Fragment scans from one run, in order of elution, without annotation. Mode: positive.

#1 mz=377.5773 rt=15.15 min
293.1664; 10000
251.1330; 6763
159.1149; 4158
253.1508; 3347
171.0778; 3333
252.1958; 2122
307.2122; 2070
297.2082; 2024
283.2656; 1836
269.2021; 1764
157.1247; 1689
197.1012; 1489
183.0979; 1345
294.2369; 1332
209.1099; 1250
195.0914; 1245
225.0933; 1226
213.1819; 1171
249.1920; 1140
295.2352; 1111
335.2742; 1108
223.1109; 1059
185.0761; 983
211.1491; 956
237.1137; 934
227.1835; 871
155.0834; 809
279.1957; 714
199.1438; 613
254.1903; 570
143.0721; 565
250.1612; 558
311.2431; 537
145.1625; 513
198.1022; 491
308.1788; 479

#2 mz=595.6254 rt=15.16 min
313.1548; 10000
255.1225; 2869
271.1504; 1682
314.1887; 1578
256.1967; 229
272.1428; 179
578.2062; 166
213.0478; 157
577.1688; 145
559.1738; 137
537.4468; 104

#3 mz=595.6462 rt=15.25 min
313.1534; 10000
255.1214; 2527
271.1016; 1818
314.1614; 1259
577.2684; 591
213.0738; 403
256.1019; 243
273.1408; 242
315.2699; 177
593.4570; 172
551.2817; 130
239.1095; 114
311.0821; 113
271.9642; 110
272.1693; 106
579.3181; 105
578.1443; 104

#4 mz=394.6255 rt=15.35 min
134.1012; 10000
323.2018; 3643
322.1777; 3054
324.2686; 945
135.0696; 925
282.2176; 773
268.1268; 319
133.0677; 276
252.1562; 242
377.1358; 224
118.0791; 194
117.1157; 146
308.1575; 137
269.1526; 130

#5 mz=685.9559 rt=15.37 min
515.3571; 10000
640.2876; 2803
641.3231; 1581
405.1741; 1418
403.1161; 801
683.5401; 693
196.1144; 573
648.4908; 561
602.2717; 545
613.4283; 533
675.4946; 514
661.3041; 472
681.2703; 456
676.3031; 432
513.3307; 417
599.0536; 411
487.7406; 409
680.3974; 403
214.1454; 397
643.3374; 395
537.1709; 374
669.7452; 371
494.5242; 368
617.5831; 359
493.2337; 352
473.5216; 335
662.4437; 333
625.1184; 331
444.0531; 326
439.3662; 324
665.1469; 316
635.2095; 315
234.1468; 312
638.4675; 312
615.5840; 284
680.9017; 280

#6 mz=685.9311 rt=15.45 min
515.4291; 10000
640.2897; 4946
600.2452; 2554
676.8734; 1520
642.2417; 1515
641.3666; 1484
619.1383; 1443
214.1729; 1318
405.2506; 1312
196.1108; 1266
513.2094; 1065
479.0533; 960
268.2405; 933
655.5862; 857
683.4448; 855
450.4278; 850
555.1798; 794
573.1831; 633
612.2114; 624
638.8027; 544
468.2411; 531
495.2716; 502
667.5848; 493
669.0842; 460
616.4659; 460
651.2408; 414
628.2761; 402
627.3971; 379
302.0220; 368
258.8969; 338
478.3329; 309
287.1143; 276
516.3060; 253
661.0536; 223
523.1458; 211
601.3030; 206

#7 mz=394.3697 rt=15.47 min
268.1622; 10000
269.1508; 4172
267.1662; 2112
134.0804; 1860
335.2657; 1368
323.1921; 1030
375.2602; 833
199.1433; 702
251.1499; 638
253.1724; 624
249.0956; 587
227.1259; 531
211.1182; 524
309.1715; 499
270.2056; 486
283.3099; 463
171.1248; 328
291.1764; 327
310.1960; 312
225.1004; 308
185.0642; 306
215.0963; 292
322.2161; 285
181.1618; 268
324.1650; 261
336.2204; 252
154.9850; 235
156.9753; 227
209.1552; 212
377.0444; 208
295.1420; 203
226.1279; 201
239.1579; 198
242.2131; 198
224.1189; 197
194.1155; 197

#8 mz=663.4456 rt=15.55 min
607.3096; 10000
551.2803; 9375
495.2819; 3818
552.2758; 3220
608.3002; 2705
496.2547; 1976
549.2817; 1769
336.1681; 1454
489.3638; 854
449.2442; 627
550.3219; 547
405.2016; 416
337.2050; 228
218.1391; 209
490.3031; 205
521.4048; 200
354.2111; 153
450.1525; 129
647.2455; 113

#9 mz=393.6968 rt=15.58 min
268.1172; 10000
134.1002; 3757
269.1428; 3374
267.1148; 2822
251.1525; 1844
322.1877; 1628
377.2064; 1312
335.2300; 1193
375.2439; 1156
323.1522; 1074
313.1790; 980
173.0748; 921
270.2017; 920
213.0615; 732
283.2072; 711
293.1776; 701
296.2676; 676
266.1468; 661
349.2031; 648
211.0193; 626
253.0782; 611
241.0209; 582
376.3218; 576
297.1721; 538
145.0653; 509
225.1159; 488
171.1189; 487
199.1252; 487
279.0862; 485
282.1715; 478
364.3923; 461
291.2412; 439
155.1570; 422
324.2598; 417
306.1962; 407
280.1469; 407

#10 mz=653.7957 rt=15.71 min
371.1871; 10000
313.1879; 2964
329.1355; 2263
372.1330; 1210
271.0654; 1185
314.1059; 584
330.2285; 573
607.4465; 475
317.2495; 452
637.3220; 373
485.3125; 356
560.7407; 329
594.1616; 327
556.2717; 306
636.4839; 291
415.2530; 286
545.9908; 282
632.5217; 270
517.3000; 258
301.0363; 256
210.1021; 252
272.1684; 250
453.0857; 222
255.2370; 220
457.2850; 214
373.1703; 201
487.3671; 199
606.7343; 198
483.0250; 179
564.2720; 176
623.1482; 175
228.0218; 168
634.2770; 168
583.2720; 166
636.1794; 159
595.1098; 156

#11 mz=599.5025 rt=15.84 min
349.1131; 10000
597.5276; 3071
555.1312; 2931
459.2250; 2271
543.5724; 1828
487.2788; 1823
537.2772; 1704
581.3176; 1671
531.3863; 1670
345.0745; 1567
305.1668; 1484
371.1706; 1469
580.4749; 1268
568.9196; 1226
582.2158; 1219
313.1465; 1190
583.1934; 1177
478.3598; 1138
542.4738; 1086
410.3076; 1032
589.8967; 979
481.3878; 971
377.1961; 968
479.3173; 958
494.1552; 948
443.4281; 946
556.2089; 917
485.4064; 907
459.4128; 867
505.4120; 867
441.3478; 852
545.5994; 845
517.2302; 835
471.1649; 814
412.2024; 770
472.4253; 763

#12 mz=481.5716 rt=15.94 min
355.1889; 10000
356.1815; 2107
325.1883; 1897
453.2470; 586
283.0593; 320
326.1706; 307
408.3727; 207
454.3045; 195
341.1463; 185
357.1897; 154
435.2101; 152
436.2584; 143
239.1693; 133
465.2591; 115
409.9887; 115
309.1155; 114
463.2572; 108
462.3221; 100

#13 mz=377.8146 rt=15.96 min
293.1805; 10000
159.0750; 8384
171.1256; 7871
253.1592; 7554
197.0776; 6079
309.2349; 5640
251.1450; 4636
157.1352; 3308
172.1621; 2791
257.2072; 2786
295.1171; 2690
254.1727; 2234
252.1103; 1957
199.1461; 1921
279.0820; 1918
211.1588; 1718
297.2335; 1649
183.0406; 1593
278.1933; 1466
187.0486; 1459
195.0814; 1360
209.0476; 1323
255.0666; 1245
225.1128; 1184
241.1339; 1167
169.1411; 1161
335.1931; 1133
307.1161; 1118
145.0480; 1116
133.0035; 1114
150.9942; 994
155.1158; 978
160.0589; 972
281.1481; 967
131.1233; 965
292.2607; 934

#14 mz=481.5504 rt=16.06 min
283.1440; 10000
355.1201; 6938
356.1387; 3972
453.1994; 2358
325.1514; 2070
465.2864; 2062
462.2568; 2028
351.2027; 1862
239.1151; 1798
265.2395; 1587
355.2823; 1483
464.8677; 1236
277.1464; 1230
408.2846; 1146
436.3115; 1143
435.3118; 1085
463.3307; 1034
324.0890; 1003
353.1553; 995
452.5153; 945
266.0550; 943
437.0712; 901
364.3961; 892
217.0995; 837
422.2561; 775
464.4037; 771
251.1054; 757
335.1005; 726
424.2746; 712
448.3282; 710
368.4255; 703
183.0843; 696
272.0217; 693
409.1549; 679
407.3341; 635
371.2010; 617

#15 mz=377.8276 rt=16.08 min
293.1759; 10000
251.1616; 3606
253.1396; 3508
157.0378; 2832
294.1929; 2266
295.2782; 2216
195.0591; 2056
159.0717; 1924
283.1659; 1907
297.2161; 1842
151.0755; 1820
308.1201; 1819
196.0374; 1781
252.0972; 1649
197.0699; 1588
250.1527; 1548
309.2528; 1401
321.1342; 1364
249.1468; 1259
284.2103; 1212
158.0240; 1134
224.1248; 1119
311.0377; 1102
171.1021; 1027
369.3030; 966
307.2158; 932
182.0529; 912
349.2686; 865
237.1845; 862
313.0048; 807
223.1015; 798
183.1414; 753
271.2223; 750
354.6780; 742
162.1154; 734
213.1055; 727

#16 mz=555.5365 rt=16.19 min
519.3580; 10000
461.3400; 2820
520.3982; 2791
327.1664; 714
538.9648; 562
371.1247; 533
511.1558; 518
521.3280; 463
237.1356; 394
537.2629; 328
372.1141; 300
273.0059; 300
462.2614; 298
538.4487; 246
467.2082; 231
525.0242; 216
433.3659; 213
405.2022; 210
529.2719; 205
463.3365; 181
510.0785; 181
280.0251; 176
514.5737; 175
257.0224; 170
486.8657; 169
533.5535; 161
509.3017; 158
545.8348; 154
527.3029; 154
301.0699; 153
449.3064; 152
498.4594; 150
553.8362; 144
539.3491; 142
283.2720; 140
539.1638; 139

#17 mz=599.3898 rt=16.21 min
313.1771; 10000
255.1144; 4114
555.1167; 2864
597.5294; 2732
503.2411; 2183
314.1369; 1927
271.0573; 1577
581.2955; 1255
271.2094; 1097
317.1804; 1050
309.3674; 865
527.3032; 833
537.6821; 807
519.3387; 788
580.4203; 668
445.1785; 646
449.2377; 625
525.4788; 624
579.3146; 623
459.3658; 613
415.1716; 604
541.4594; 598
284.1901; 583
452.4503; 573
460.9594; 557
203.2503; 552
519.0623; 534
592.3416; 529
371.1418; 524
439.0845; 496
405.2237; 489
479.1861; 478
434.4593; 462
430.4007; 448
245.1158; 440
335.1157; 439

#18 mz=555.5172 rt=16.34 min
519.3713; 10000
520.3755; 3916
461.3148; 2108
538.9795; 2104
327.1671; 2103
371.1969; 1996
511.2028; 1823
524.9839; 1133
323.2508; 1025
536.6018; 997
449.1089; 825
455.1846; 800
493.1188; 792
537.6108; 788
538.4594; 764
311.2322; 748
521.3726; 674
509.4434; 670
423.1462; 669
234.1155; 659
237.0655; 627
514.2678; 599
536.3604; 539
475.2520; 536
515.5192; 536
274.9608; 520
487.7342; 518
467.1651; 508
460.2093; 478
273.0222; 474
312.3456; 470
537.1488; 466
353.1790; 465
534.8881; 448
296.1941; 436
346.0577; 435

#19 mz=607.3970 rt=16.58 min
487.2955; 10000
551.2068; 7998
495.2922; 6782
547.1732; 5220
605.3391; 4194
488.2804; 4033
496.2171; 3821
489.2669; 2169
548.1908; 1083
439.0967; 992
552.2135; 903
589.3882; 897
449.2853; 820
590.2831; 815
603.0989; 768
434.2428; 696
573.4204; 643
564.3953; 638
563.3046; 636
565.3256; 593
433.1975; 579
560.2316; 578
459.7726; 570
590.4308; 569
311.2306; 554
256.2719; 548
547.8684; 527
587.5570; 514
461.2833; 503
588.6402; 500
578.2328; 493
438.3031; 492
323.3063; 479
366.2846; 479
567.3029; 470
447.1542; 469

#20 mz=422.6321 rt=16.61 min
336.2219; 10000
134.0842; 4080
337.2072; 4038
148.1121; 1194
296.2398; 1087
322.2142; 901
350.2794; 839
338.2396; 826
351.2628; 588
403.3567; 546
195.1028; 545
352.1967; 443
135.1365; 394
377.2510; 321
266.1351; 310
309.1989; 308
295.0816; 301
405.1910; 296
378.4246; 287
321.1592; 261
239.0766; 254
323.2439; 232
175.9112; 221
297.2243; 216
399.7005; 214
170.1103; 207
364.1586; 202
120.0451; 193
251.1110; 182
392.3549; 182
407.4008; 172
274.2829; 159
335.0868; 158
404.0870; 156
376.8593; 141
149.0722; 138

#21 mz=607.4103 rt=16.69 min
487.2872; 10000
605.3198; 5991
547.1931; 4829
495.2010; 3557
488.2960; 2886
551.2718; 2507
552.2167; 2402
353.2204; 2058
567.3281; 1431
496.2530; 1427
548.1136; 1316
560.4128; 1312
506.9284; 778
562.3131; 753
449.2849; 752
587.3646; 727
334.2408; 720
589.4733; 687
501.1943; 679
571.3494; 620
561.5503; 604
366.0916; 570
293.0919; 566
549.2719; 566
591.4000; 529
559.5862; 514
419.2866; 478
335.2089; 473
327.3029; 461
328.2404; 453
367.3873; 430
435.2719; 421
324.3967; 418
422.4688; 408
554.3157; 404
437.2269; 403

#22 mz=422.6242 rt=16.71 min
336.2608; 10000
337.2255; 3918
134.1024; 2666
148.1072; 1137
350.2482; 1069
322.2669; 870
338.2522; 859
195.0763; 683
351.1619; 540
296.1976; 518
377.2296; 484
323.2124; 371
135.1073; 345
403.3285; 316
120.0574; 249
297.1812; 233
162.1136; 211
378.2721; 198
176.1072; 175
308.3028; 171
307.3068; 170
252.2401; 160
239.1099; 159
321.0906; 138
149.0627; 137
226.1160; 127
295.1355; 122
364.3723; 116
352.4094; 116
406.2609; 114
170.1360; 108
402.9307; 106
365.1880; 105
268.2269; 104
133.1265; 102

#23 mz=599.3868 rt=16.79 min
555.3257; 10000
436.3416; 6613
177.1347; 5244
583.3767; 4917
436.1406; 4658
209.9904; 4640
581.1884; 4266
418.3540; 4116
343.1825; 3991
556.2427; 3833
537.2144; 3662
415.3253; 3592
597.4125; 3431
313.2406; 3161
389.1979; 2943
447.6780; 2783
474.3165; 2770
309.1860; 2602
581.4525; 2561
519.2698; 2519
568.3654; 2518
455.4594; 2242
364.3648; 2172
580.3932; 2098
503.3098; 2045
391.0528; 1981
400.2798; 1976
493.2854; 1963
326.0222; 1898
570.5549; 1878
557.0229; 1871
319.1779; 1802
553.1726; 1802
489.4904; 1800
273.3344; 1771
582.1851; 1748

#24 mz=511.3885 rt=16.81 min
283.1394; 10000
327.1541; 7998
481.4225; 3870
465.2517; 3311
438.3860; 3250
368.2482; 3052
495.3163; 2739
467.1190; 2659
493.2616; 2306
455.2293; 2094
449.2735; 2061
342.9597; 1837
350.2944; 1782
284.1595; 1407
453.2407; 1407
377.2918; 1368
369.1996; 1234
494.2499; 1227
295.1273; 1220
245.2039; 1210
197.0157; 1157
451.3977; 1080
324.2195; 1052
326.2802; 989
305.9906; 980
478.3376; 959
366.1164; 892
327.8594; 869
177.0787; 860
311.2663; 860
437.0848; 859
466.1554; 824
384.3341; 811
324.3826; 767
445.1472; 734
388.8968; 725

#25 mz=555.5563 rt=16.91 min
536.4142; 10000
511.2440; 9196
539.1608; 7043
371.2258; 6259
526.0491; 5995
525.0338; 4730
327.1749; 4573
327.6872; 3071
210.2660; 3045
515.0227; 3037
449.2213; 2939
405.2175; 2478
335.1165; 2437
538.3701; 2028
516.2360; 2015
326.2092; 1987
282.3032; 1888
513.0652; 1852
458.3358; 1839
475.5245; 1820
539.5866; 1767
372.2179; 1693
435.3657; 1693
512.2729; 1629
413.2094; 1532
199.1407; 1514
239.0897; 1514
493.1442; 1503
247.9908; 1500
394.2093; 1468
384.9905; 1404
400.4134; 1381
229.0924; 1361
180.0217; 1356
453.8344; 1352
491.3655; 1328

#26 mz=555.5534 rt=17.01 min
539.0392; 10000
327.1306; 9546
371.1159; 5488
511.1173; 4817
537.1906; 4353
539.3597; 3672
418.0851; 2708
331.2719; 2671
509.5882; 2532
525.9547; 2479
311.1895; 2476
325.3219; 2332
538.5355; 2290
495.3250; 2198
270.1402; 2004
512.1968; 1989
306.1157; 1938
467.2423; 1936
525.1833; 1774
328.1566; 1709
432.3344; 1637
245.1467; 1592
538.2770; 1549
528.9431; 1539
522.3350; 1522
518.2717; 1404
261.0496; 1387
527.3969; 1317
540.2429; 1309
537.9918; 1285
171.9904; 1270
372.1781; 1270
508.9439; 1205
367.2476; 1183
524.9814; 1172
507.4593; 1154

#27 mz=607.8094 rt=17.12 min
487.3040; 10000
547.1349; 5942
517.3125; 1975
548.2852; 1565
605.4506; 1467
518.4138; 1331
262.0530; 1198
544.4594; 1099
551.1033; 935
590.5806; 906
393.2405; 898
488.2688; 875
430.4149; 844
457.9613; 800
495.2151; 793
597.4922; 780
591.3940; 760
598.3035; 759
489.3772; 671
368.0530; 663
405.2995; 656
243.1705; 651
561.3916; 609
279.1691; 593
553.6490; 575
549.3098; 567
584.6472; 556
226.0531; 543
335.1415; 525
391.1840; 510
559.6486; 496
523.3345; 487
558.9943; 481
439.1745; 467
500.8346; 452
562.1837; 452

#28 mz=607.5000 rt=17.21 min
487.2993; 10000
605.3293; 8423
547.1602; 4937
517.4031; 4517
488.2630; 4155
589.4238; 2188
503.2993; 1823
548.1204; 1680
518.5994; 1656
546.5544; 1531
549.3346; 1484
539.1849; 1240
489.4241; 1212
591.3143; 1194
477.3971; 1190
549.0486; 1160
207.2405; 1153
572.5867; 1026
237.0728; 1015
415.7720; 1006
465.3493; 941
379.2094; 915
588.1412; 815
451.1156; 814
374.9907; 809
563.3516; 775
587.3967; 771
403.1783; 760
229.1153; 737
579.5232; 707
550.8037; 699
520.5217; 676
542.4904; 663
369.3311; 654
335.1775; 648
178.1469; 632

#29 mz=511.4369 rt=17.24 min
494.5187; 10000
283.2219; 2781
327.1420; 2405
495.3644; 1832
256.2023; 1461
284.2053; 969
442.7188; 726
423.1607; 635
451.4580; 596
467.1842; 581
493.9887; 541
469.1475; 536
509.4810; 533
375.0398; 526
443.8655; 483
457.1508; 472
378.3189; 455
311.2491; 441
492.4415; 431
343.2462; 431
411.2683; 427
266.3045; 424
493.1118; 419
296.2238; 409
480.2851; 377
303.2097; 373
465.0141; 357
447.2923; 355
374.7428; 321
496.2691; 320
377.2298; 318
491.2744; 317
475.1157; 315
477.4283; 309
245.1781; 308
454.4911; 296

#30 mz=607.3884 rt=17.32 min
487.2880; 10000
605.3449; 9844
547.1703; 4031
517.3376; 2338
438.1430; 2131
518.4492; 1771
488.3405; 1719
548.1473; 1599
546.6216; 1337
563.3254; 1235
453.3656; 1201
239.0846; 1108
322.3031; 1106
328.7429; 1104
549.0958; 1076
291.2406; 1039
265.0217; 893
590.3591; 892
323.1157; 830
393.1157; 811
337.0651; 774
357.1238; 755
531.3969; 748
545.9907; 726
279.2028; 723
590.0530; 635
437.2158; 633
467.1785; 616
544.0246; 595
591.5219; 555
302.9944; 546
474.2643; 546
415.1468; 541
297.1467; 523
599.4946; 523
543.2717; 512

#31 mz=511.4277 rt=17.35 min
327.1389; 10000
283.1116; 9697
494.3698; 8286
495.2345; 5991
465.2918; 5806
368.2935; 3340
467.1855; 3005
449.0501; 2893
385.1907; 2615
492.3601; 2522
443.1704; 2397
299.1224; 2228
482.2096; 2184
493.2339; 2068
177.1256; 1954
378.3579; 1854
442.6757; 1832
440.2141; 1735
452.3305; 1700
405.1537; 1675
388.0490; 1642
216.0219; 1614
450.3997; 1609
484.3653; 1584
326.2538; 1569
473.9593; 1475
476.0226; 1415
296.9908; 1396
468.4935; 1377
440.4295; 1230
423.3921; 1209
308.9908; 1182
447.2773; 1176
274.0533; 1155
379.2256; 1124
389.3601; 1115

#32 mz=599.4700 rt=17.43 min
555.2312; 10000
371.1179; 7163
309.3541; 5409
583.4156; 4004
542.2406; 3988
511.1609; 3672
556.3683; 3195
349.2405; 3162
453.1167; 3122
457.2718; 2880
553.3152; 2877
592.4293; 2858
301.2098; 2700
545.3032; 2700
296.2723; 2571
370.3347; 2476
532.3042; 2468
266.1317; 2437
348.1157; 2411
580.4705; 2398
343.3031; 2373
405.0902; 2355
464.9520; 2355
493.2336; 2352
532.9515; 2336
404.4281; 2247
490.2404; 2236
480.9936; 2202
516.5183; 2097
282.8976; 1904
261.2971; 1820
295.2418; 1731
416.1467; 1726
317.2407; 1717
451.1181; 1613
379.2896; 1610

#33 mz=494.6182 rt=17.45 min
351.3505; 10000
324.3314; 8994
422.3861; 8257
423.3630; 3511
396.4258; 3318
390.3468; 2717
352.3507; 2445
350.3665; 2227
325.2369; 1570
448.3614; 1356
283.1663; 1213
381.1450; 1158
479.1251; 1140
294.2166; 1116
378.3343; 1075
475.3234; 1042
419.3513; 1042
473.8048; 1011
277.1704; 935
476.4190; 903
420.3896; 859
379.4250; 852
473.1435; 851
460.5241; 829
464.2551; 829
424.2740; 757
477.3201; 754
368.3748; 731
421.2872; 730
434.3973; 656
364.4152; 637
476.8928; 633
296.2452; 588
155.0741; 558
403.2989; 549
405.3528; 540

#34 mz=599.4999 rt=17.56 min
555.2135; 10000
519.2174; 8819
343.2373; 3104
371.2481; 3091
537.2347; 3077
423.2738; 3057
189.0899; 2524
263.2676; 2520
511.2325; 2420
481.2796; 2273
261.1675; 2183
553.9297; 2176
532.8689; 2113
582.2618; 2049
538.2419; 2026
493.1370; 1962
306.2405; 1906
556.1488; 1897
526.5535; 1833
582.8479; 1695
414.9940; 1597
195.1156; 1575
567.8972; 1547
530.5251; 1535
430.8787; 1485
273.1785; 1483
588.3329; 1483
301.1154; 1479
581.3330; 1397
531.3126; 1359
319.0844; 1340
205.0627; 1318
362.8619; 1306
467.2007; 1267
449.2093; 1262
516.3302; 1260

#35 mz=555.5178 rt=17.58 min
538.9988; 10000
511.2640; 4861
521.3658; 4661
371.1973; 4023
327.0961; 2859
524.9716; 1819
513.1158; 1801
311.2838; 1761
533.6310; 1577
525.9813; 1537
512.3342; 1445
537.0344; 1423
468.4288; 1177
455.2933; 1152
509.1161; 1142
257.0828; 1113
537.6180; 1103
493.2396; 1082
379.1467; 1046
388.7539; 1006
328.1337; 989
288.0219; 983
483.2717; 933
512.1295; 913
510.1482; 891
283.1422; 867
489.1076; 855
369.0221; 852
509.4056; 850
223.0528; 834
431.4281; 784
381.1957; 771
526.9576; 753
276.1781; 739
220.9897; 713
405.2101; 712

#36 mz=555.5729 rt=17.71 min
539.0049; 10000
525.0126; 3940
511.3033; 2659
327.1989; 2499
371.1151; 2249
270.1831; 1824
536.3291; 1766
533.2003; 1761
535.2522; 1643
508.8805; 1626
525.9384; 1561
532.6553; 1533
493.2478; 1411
524.1774; 1298
499.3727; 1296
536.5370; 1282
513.2285; 1277
402.7100; 1263
537.5818; 1246
386.7224; 1245
388.6876; 1221
521.4066; 1183
341.2405; 1175
534.2207; 1175
540.7733; 1174
515.8359; 1143
538.3406; 1140
363.1615; 1082
545.2108; 1078
513.9338; 974
442.7741; 970
497.8040; 961
510.8356; 931
535.9043; 918
283.2601; 904
359.0255; 898

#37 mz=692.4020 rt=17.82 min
419.3818; 10000
493.2511; 5752
479.3416; 3206
437.3555; 2603
420.3876; 1993
669.1058; 1533
475.2381; 1281
670.2618; 1043
687.2941; 997
669.7443; 811
690.3608; 767
480.3279; 742
577.3137; 720
494.2409; 682
438.3615; 467
651.0979; 459
491.2723; 412
688.3817; 397
350.2769; 342
591.1235; 331
667.5789; 287
476.2477; 284
364.2092; 282
535.1762; 258
668.3017; 253
671.4368; 247
479.9342; 224
670.8425; 214
650.6022; 212
649.9293; 210
674.6013; 204
633.2183; 204
418.8872; 204
267.2265; 202
279.2154; 196
573.0718; 188

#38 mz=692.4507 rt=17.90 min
419.3388; 10000
493.2471; 6074
479.3252; 3467
420.3615; 3064
437.3588; 2747
480.3324; 1624
494.2653; 1198
475.2487; 1194
668.9614; 1194
577.3132; 956
669.9552; 871
669.4869; 859
438.3598; 682
690.3375; 648
573.1191; 626
478.7238; 606
350.1263; 578
481.0210; 527
476.2565; 468
591.1212; 448
553.1713; 445
675.6387; 441
651.0786; 439
668.0620; 429
285.1906; 428
535.2369; 344
674.1133; 315
671.6153; 308
492.2386; 280
393.3568; 280
670.2730; 277
650.5000; 266
675.0646; 264
491.1546; 253
668.2479; 251
478.2122; 249

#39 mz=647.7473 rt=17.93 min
441.2562; 10000
591.3179; 5366
385.1914; 2898
442.2855; 2827
592.3254; 2350
347.1538; 2151
329.1331; 2047
386.1871; 1324
291.0760; 1011
235.0368; 879
535.3068; 830
593.2853; 633
367.1389; 615
330.2111; 564
603.2515; 534
348.0898; 531
292.0646; 474
443.2891; 387
311.1133; 313
423.1885; 294
189.2032; 273
630.4736; 272
403.0961; 270
536.3872; 268
604.2368; 258
588.1411; 243
625.4595; 240
272.9988; 227
216.9808; 227
601.2515; 222
235.9777; 214
631.3236; 213
255.1712; 194
645.3194; 187
337.2723; 178
610.2984; 164

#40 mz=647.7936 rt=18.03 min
441.2572; 10000
591.3358; 4546
385.2030; 3721
442.3494; 3157
592.3842; 2290
347.1590; 1953
329.1324; 1819
291.0214; 1516
386.2013; 1377
234.9789; 1141
535.2701; 839
423.1964; 635
273.0472; 616
443.2702; 555
629.3715; 508
593.3259; 470
601.7598; 468
403.2289; 371
311.0836; 364
603.1663; 343
435.2484; 339
631.3943; 327
217.0479; 320
479.2275; 317
391.3032; 314
459.3660; 310
434.6781; 306
252.8655; 287
630.2678; 283
465.7099; 275
383.2953; 273
637.5234; 269
628.6178; 253
292.2013; 242
593.1351; 234
589.4222; 232

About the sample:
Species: Fungi
Mass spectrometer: amaZon X
Study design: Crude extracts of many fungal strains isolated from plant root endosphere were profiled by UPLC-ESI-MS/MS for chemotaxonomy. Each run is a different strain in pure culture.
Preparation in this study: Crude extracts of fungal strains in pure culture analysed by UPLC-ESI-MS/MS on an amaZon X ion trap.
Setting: root endosphere isolate
Material: crude extract of pure fungal culture
Method: UPLC-ESI-MS/MS, amaZon X
Data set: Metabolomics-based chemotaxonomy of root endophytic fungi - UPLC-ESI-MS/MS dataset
